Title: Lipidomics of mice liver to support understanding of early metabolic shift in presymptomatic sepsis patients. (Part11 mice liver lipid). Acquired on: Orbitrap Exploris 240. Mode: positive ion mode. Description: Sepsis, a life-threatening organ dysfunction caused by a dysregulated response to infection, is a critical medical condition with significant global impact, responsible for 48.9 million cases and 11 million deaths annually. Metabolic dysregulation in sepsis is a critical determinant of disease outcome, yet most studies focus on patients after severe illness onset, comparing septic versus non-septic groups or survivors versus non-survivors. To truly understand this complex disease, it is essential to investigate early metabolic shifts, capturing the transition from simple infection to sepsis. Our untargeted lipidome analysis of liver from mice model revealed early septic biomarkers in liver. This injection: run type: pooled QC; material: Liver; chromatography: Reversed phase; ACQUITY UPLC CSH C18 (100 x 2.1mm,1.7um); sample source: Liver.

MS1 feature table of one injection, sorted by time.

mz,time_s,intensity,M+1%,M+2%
580.228,281,2.7e6,-,-
535.170,282,1.2e6,-,-
791.248,283,3.7e6,-,-
792.245,283,3.1e6,-,-
762.213,284,2.3e6,-,-
504.108,284,4.2e6,-,-
802.246,284,3.6e6,-,-
505.106,284,3.2e6,-,-
817.259,285,4.7e6,-,-
308.026,285,4.4e6,-,-
827.243,285,3.6e6,-,-
315.093,285,2.7e6,-,-
227.022,285,2.1e6,-,-
790.248,286,5.2e6,-,-
268.978,286,4.9e6,-,-
227.450,286,3.6e6,-,-
248.059,286,3.0e6,-,-
281.052,286,4.1e6,-,-
785.184,286,3.7e6,-,-
390.113,286,3.0e6,-,-
761.211,286,2.5e6,-,-
613.164,288,2.1e6,-,-
614.162,288,1.7e6,-,-
704.212,289,3.7e6,47,-
912.196,290,2.2e6,81,70
612.163,290,3.1e6,-,-
573.126,290,2.1e6,50,37
557.152,290,1.8e6,-,-
556.194,290,1.2e6,-,-
838.560,290,1.1e6,-,-
751.620,290,1.1e6,-,-
852.233,290,6.6e5,-,-
580.228,291,1.2e6,-,-
629.196,291,1.1e6,-,-
828.553,291,1.0e6,-,-
448.118,291,5.9e5,-,-
615.162,291,4.6e5,-,-
741.159,291,4.0e5,-,-
463.130,293,4.8e5,-,-
808.221,293,4.4e5,-,-
610.185,293,3.7e5,-,-
819.238,294,2.0e6,-,-
764.107,294,7.4e5,-,-
767.136,294,6.0e5,75,72
723.143,294,3.9e5,-,-
482.405,294,3.9e5,-,-
818.240,295,2.3e6,-,-
820.237,295,1.8e6,-,-
764.270,295,9.8e5,-,-
655.103,295,4.1e5,-,-
787.200,295,3.6e5,-,-
783.109,295,5.2e6,76,68
703.214,295,4.1e6,-,-
804.226,295,3.2e6,67,52
788.196,295,2.0e6,66,-
788.107,295,5.6e5,-,-
729.139,295,5.4e5,-,-
758.275,295,5.1e5,-,-
802.162,296,1.1e6,-,-
730.245,296,8.2e5,75,58
707.169,296,3.7e5,66,-
669.175,297,4.6e5,-,-
803.163,297,1.0e6,46,22
898.165,297,4.6e5,-,-
754.538,299,2.5e6,47,13
776.157,299,5.1e5,59,-
645.475,299,5.1e5,106,-
638.270,299,3.9e5,-,-
503.108,300,4.0e6,46,28
624.255,300,1.8e6,59,34
686.182,300,1.6e6,68,48
554.174,300,5.8e5,-,-
579.196,300,4.9e5,-,-
601.179,300,4.5e5,46,38
598.221,300,3.8e5,48,-
568.457,301,4.0e6,38,9
596.223,301,1.1e6,-,-
878.249,301,4.1e5,-,-
878.569,302,1.3e6,57,21
786.507,302,8.1e5,46,-
821.242,302,5.2e5,-,-
818.243,303,1.5e6,79,-
896.166,303,6.0e5,87,-
867.230,303,5.6e5,-,-
597.224,303,4.9e5,-,-
940.227,303,4.1e5,75,66
804.554,304,5.5e6,50,17
912.197,304,8.9e5,76,68
857.129,304,5.7e5,79,74
864.231,305,1.6e6,84,67
850.176,305,5.3e5,83,66
972.164,305,2.6e6,88,81
566.212,305,2.6e6,52,32
429.373,305,8.9e5,34,-
1000.195,305,5.4e5,94,93
868.228,305,4.1e5,36,-
841.151,305,3.6e5,78,63
822.146,306,1.6e6,75,64
1028.227,306,6.9e5,98,84
892.261,306,3.7e5,-,-
852.230,307,5.8e5,70,69
590.481,307,3.8e5,36,-
893.262,307,3.6e5,85,38
772.549,307,6.4e5,52,-
595.135,308,3.6e5,56,38
535.170,309,4.4e6,49,32
552.197,309,2.3e6,54,35
517.159,309,6.8e5,-,-
577.217,309,6.5e5,61,32
518.160,309,3.8e5,51,-
778.538,310,3.7e6,47,-
900.560,310,5.5e5,47,22
788.544,310,8.1e5,44,14
926.249,311,3.2e6,91,78
954.281,311,4.8e5,87,89
707.112,314,1.3e6,65,44
714.214,314,2.4e6,61,51
728.229,314,7.9e5,71,-
711.203,314,3.5e5,-,-
738.304,315,3.9e6,60,40
802.535,315,8.7e5,43,-
788.196,316,4.5e6,67,-
712.200,316,5.5e5,-,-
713.201,316,5.5e5,-,-
829.105,316,7.1e5,53,46
675.165,316,5.4e5,44,-
668.176,316,4.8e5,-,-
851.088,316,4.1e5,-,-
746.154,317,2.0e6,-,-
747.153,317,1.8e6,53,35
673.166,317,1.5e6,-,-
706.211,317,7.5e5,-,-
764.107,317,6.4e5,-,-
764.270,317,6.3e5,-,-
667.176,317,5.2e5,-,-
701.559,317,4.7e5,-,-
745.154,318,2.6e6,-,-
674.166,318,1.2e6,-,-
640.231,318,3.6e5,57,-
462.147,319,1.2e6,36,21
830.494,320,5.1e5,44,-
808.512,320,3.2e6,53,19
790.559,320,4.9e5,44,-
826.535,321,5.7e5,65,-
730.246,322,1.0e6,65,51
723.143,322,3.7e5,-,-
685.258,323,4.7e5,-,-
941.230,323,3.4e6,-,-
942.227,323,3.3e6,64,34
927.251,323,1.8e6,77,43
203.086,323,1.2e6,-,-
762.507,323,8.8e5,63,-
696.256,323,7.5e5,-,-
686.254,323,4.8e5,-,-
308.026,323,4.2e5,-,-
712.290,324,4.6e6,51,43
726.305,324,3.6e6,63,45
671.167,324,3.2e6,-,-
371.101,324,2.8e6,33,22
445.120,324,2.4e6,36,19
832.294,324,1.9e6,-,-
577.126,324,1.7e6,46,38
299.062,324,1.2e6,25,-
693.170,324,1.2e6,36,-
697.254,324,1.1e6,-,-
268.979,324,9.0e5,-,-
519.138,324,7.0e5,-,-
655.219,324,5.8e5,-,-
285.010,324,5.7e5,-,-
798.163,324,5.2e5,-,-
684.455,324,5.1e5,-,-
227.451,324,4.6e5,-,-
359.029,324,4.5e5,-,-
373.081,324,3.6e5,-,-
355.070,325,5.1e6,31,22
968.260,325,2.9e6,84,86
672.165,325,2.6e6,-,-
691.172,325,1.8e6,-,-
692.171,325,1.6e6,-,-
934.128,325,1.2e6,92,53
684.256,325,1.0e6,-,-
958.244,325,7.2e5,-,-
672.336,325,5.9e5,-,-
429.090,325,5.7e5,-,-
711.268,325,5.6e5,-,-
704.524,325,5.5e5,-,-
938.211,325,4.8e5,-,-
939.211,325,4.7e5,-,-
799.158,325,4.6e5,-,-
758.278,325,4.4e5,-,-
940.228,325,4.1e6,-,-
933.127,325,1.1e6,-,-
818.282,325,8.9e5,73,-
918.152,325,8.3e5,84,43
807.265,325,8.0e5,51,-
675.199,325,6.2e5,55,-
781.186,325,5.2e5,-,-
759.207,325,4.7e5,-,-
913.139,325,4.5e5,-,-
675.165,325,3.8e5,-,-
